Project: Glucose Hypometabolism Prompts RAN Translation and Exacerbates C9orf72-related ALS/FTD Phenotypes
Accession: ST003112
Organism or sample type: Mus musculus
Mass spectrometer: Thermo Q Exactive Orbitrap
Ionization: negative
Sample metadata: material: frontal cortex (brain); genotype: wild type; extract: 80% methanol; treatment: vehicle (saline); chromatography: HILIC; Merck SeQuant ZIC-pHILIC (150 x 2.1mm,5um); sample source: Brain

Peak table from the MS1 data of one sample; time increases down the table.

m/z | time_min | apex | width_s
384.152 | 6.95 | 3.1e4 | 7
266.090 | 6.95 | 2.9e4 | 9
134.008 | 6.95 | 2.4e4 | 10
140.072 | 6.95 | 2.3e4 | 118
311.108 | 6.95 | 2.3e4 | 8
294.993 | 6.97 | 1.8e5 | 20
350.080 | 6.97 | 7.6e4 | 22
267.192 | 6.97 | 4.5e4 | 7
293.997 | 6.97 | 4.3e4 | 21
408.144 | 6.97 | 4.2e4 | 9
399.058 | 6.97 | 3.6e4 | 12
640.141 | 6.97 | 2.7e4 | 17
254.080 | 6.99 | 3.4e5 | 12
303.050 | 6.99 | 3.3e5 | 17
494.170 | 6.99 | 1.4e5 | 10
445.199 | 6.99 | 1.1e5 | 10
321.080 | 6.99 | 1.1e5 | 12
543.139 | 6.99 | 7.1e4 | 16
571.130 | 6.99 | 4.1e4 | 12
493.173 | 6.99 | 3.3e4 | 12
841.187 | 6.99 | 2.9e4 | 5
542.143 | 6.99 | 2.3e4 | 10
803.235 | 7.01 | 2.0e5 | 10
392.068 | 7.01 | 1.9e5 | 16
825.217 | 7.01 | 1.5e5 | 12
847.198 | 7.01 | 1.2e5 | 13
305.047 | 7.01 | 1.1e5 | 17
754.264 | 7.01 | 6.7e4 | 11
573.109 | 7.01 | 5.0e4 | 15
219.101 | 7.01 | 4.4e4 | 13
119.030 | 7.01 | 3.4e4 | 32
92.975 | 7.01 | 3.2e4 | 96
112.015 | 7.01 | 3.1e4 | 83
150.056 | 7.01 | 3.0e4 | 6
353.967 | 7.01 | 2.3e4 | 12
322.077 | 7.03 | 3.6e5 | 12
131.091 | 7.03 | 2.9e5 | 6
268.070 | 7.03 | 2.7e5 | 15
256.077 | 7.03 | 1.2e5 | 11
508.165 | 7.03 | 6.8e4 | 12
